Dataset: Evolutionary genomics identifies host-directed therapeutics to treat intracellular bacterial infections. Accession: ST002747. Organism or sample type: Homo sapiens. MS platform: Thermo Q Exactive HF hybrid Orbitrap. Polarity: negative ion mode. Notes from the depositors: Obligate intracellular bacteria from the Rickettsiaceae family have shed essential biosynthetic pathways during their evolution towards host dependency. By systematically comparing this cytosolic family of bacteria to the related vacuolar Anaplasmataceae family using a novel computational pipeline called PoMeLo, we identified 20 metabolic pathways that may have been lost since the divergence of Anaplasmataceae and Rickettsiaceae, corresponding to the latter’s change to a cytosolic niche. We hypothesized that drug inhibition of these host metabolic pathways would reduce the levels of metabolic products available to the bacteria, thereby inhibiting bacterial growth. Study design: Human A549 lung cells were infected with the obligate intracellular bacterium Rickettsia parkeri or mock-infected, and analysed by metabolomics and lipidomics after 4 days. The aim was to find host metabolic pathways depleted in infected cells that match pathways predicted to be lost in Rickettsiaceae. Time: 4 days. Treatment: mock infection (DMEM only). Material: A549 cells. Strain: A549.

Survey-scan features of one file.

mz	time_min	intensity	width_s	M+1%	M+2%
866.6303	6.16	3.1e5	4	-	-
785.5831	6.17	1.3e6	4	48	-
1462.1229	6.17	6.9e5	4	114	48
811.5994	6.17	5.0e5	6	69	-
535.5208	6.17	3.7e5	5	-	-
1282.0675	6.17	2.6e5	4	78	-
872.2627	6.17	1.9e5	4	-	-
598.5174	6.18	1.1e6	4	48	-
712.5299	6.18	8.8e5	17	-	-
781.6071	6.18	5.9e5	4	-	-
1522.1767	6.18	5.0e5	3	73	-
880.6467	6.18	4.5e5	5	-	-
571.4983	6.18	2.8e5	4	-	-
1508.1624	6.18	2.8e5	3	84	-
1519.1048	6.18	2.4e5	5	-	-
1546.1776	6.18	2.1e5	2	-	-
649.5085	6.18	8.4e5	7	39	-
869.6129	6.18	6.0e5	11	-	-
1482.9054	6.18	3.8e5	5	-	-
1436.1080	6.18	3.6e5	2	90	-
728.5594	6.18	3.5e5	4	-	-
1484.1621	6.18	2.9e5	3	66	-
1548.1918	6.18	2.8e5	5	89	-
619.5547	6.18	2.4e5	3	-	-
771.4631	6.18	2.2e5	5	-	-
652.5145	6.19	4.8e5	4	-	-
1498.1786	6.19	3.7e5	3	-	-
574.4982	6.19	3.6e5	4	-	-
894.6245	6.19	3.5e5	7	56	-
943.6281	6.19	3.3e5	5	48	-
1056.8051	6.19	1.9e5	4	-	-
838.5978	6.20	1.3e6	5	50	-
601.5173	6.20	1.0e6	4	42	11
704.5601	6.20	8.4e5	5	53	-
834.6157	6.20	5.6e5	5	-	-
637.4700	6.20	4.5e5	5	48	-
623.4535	6.20	3.8e5	4	44	-
812.3831	6.20	3.1e5	3	-	-
826.3999	6.20	3.1e5	4	-	-
1510.1759	6.20	2.8e5	5	-	-
1261.0579	6.20	2.5e5	3	95	-
1264.0569	6.21	6.7e5	3	70	34
1501.0828	6.21	3.2e5	3	60	-
306.2521	6.21	3.0e5	33	-	-
1483.9073	6.21	2.9e5	4	-	-
763.5487	6.21	2.7e5	6	-	-
779.6440	6.21	1.8e5	4	-	-
538.5209	6.21	1.2e6	5	46	-
1444.1130	6.21	9.9e5	3	81	41
767.5890	6.21	4.7e5	4	-	-
810.4036	6.21	3.1e5	3	-	-
1536.1384	6.21	2.8e5	4	-	-
787.5327	6.21	2.3e5	4	-	-
1450.0649	6.22	6.8e5	4	109	51
1524.1945	6.22	5.1e5	5	89	44
1468.0783	6.22	4.9e5	6	124	-
1494.1199	6.22	4.6e5	5	112	-
770.9615	6.22	3.4e5	5	-	-
1518.1221	6.22	2.2e5	3	-	-
730.3980	6.22	2.0e5	4	72	-
859.6269	6.23	9.2e5	8	24	-
301.7862	6.23	9.0e5	3	-	-
622.5430	6.23	4.9e5	5	32	-
800.5613	6.23	3.1e5	6	52	-
1500.0815	6.23	2.7e5	2	-	-
301.7949	6.24	7.1e5	6	-	-
1520.1403	6.24	5.3e5	5	82	-
1476.0795	6.24	4.3e5	4	88	37
608.5265	6.24	2.8e5	5	-	-
812.6016	6.24	2.4e5	4	-	-
566.5163	6.24	5.4e5	5	39	-
1279.8259	6.24	4.9e5	5	73	37
1574.2063	6.24	2.0e5	8	89	-
1564.1827	6.24	1.9e5	7	-	-
1591.2060	6.24	1.8e5	5	-	-
858.6238	6.25	1.7e6	9	-	-
1489.1419	6.25	7.5e5	5	47	-
886.6182	6.25	2.9e5	2	-	-
804.1994	6.25	1.9e5	4	-	-
1550.2110	6.26	1.2e6	6	109	59
552.5004	6.26	4.3e5	4	40	-
806.5336	6.26	2.0e5	6	-	-
730.5763	6.27	9.6e5	6	46	-
1536.1992	6.27	8.8e5	4	94	62
752.3622	6.27	2.4e5	3	-	-
1534.1952	6.27	2.3e5	4	-	-
591.4639	6.27	1.4e6	4	43	-
1496.1426	6.28	8.1e5	6	98	57
588.4639	6.28	5.2e5	4	-	-
1492.9258	6.28	2.3e5	4	94	-
873.6041	6.28	2.2e5	3	-	-
896.6406	6.29	1.1e6	8	58	-
882.6239	6.29	6.8e5	7	63	-
1135.7625	6.29	3.5e5	3	65	-
596.5255	6.30	5.6e5	5	-	-
597.5299	6.30	3.5e5	4	-	-
782.3735	6.30	2.7e5	4	-	-
782.5656	6.30	1.8e5	6	-	-
1576.2258	6.31	6.0e5	4	63	34
1136.2649	6.31	3.3e5	4	50	-
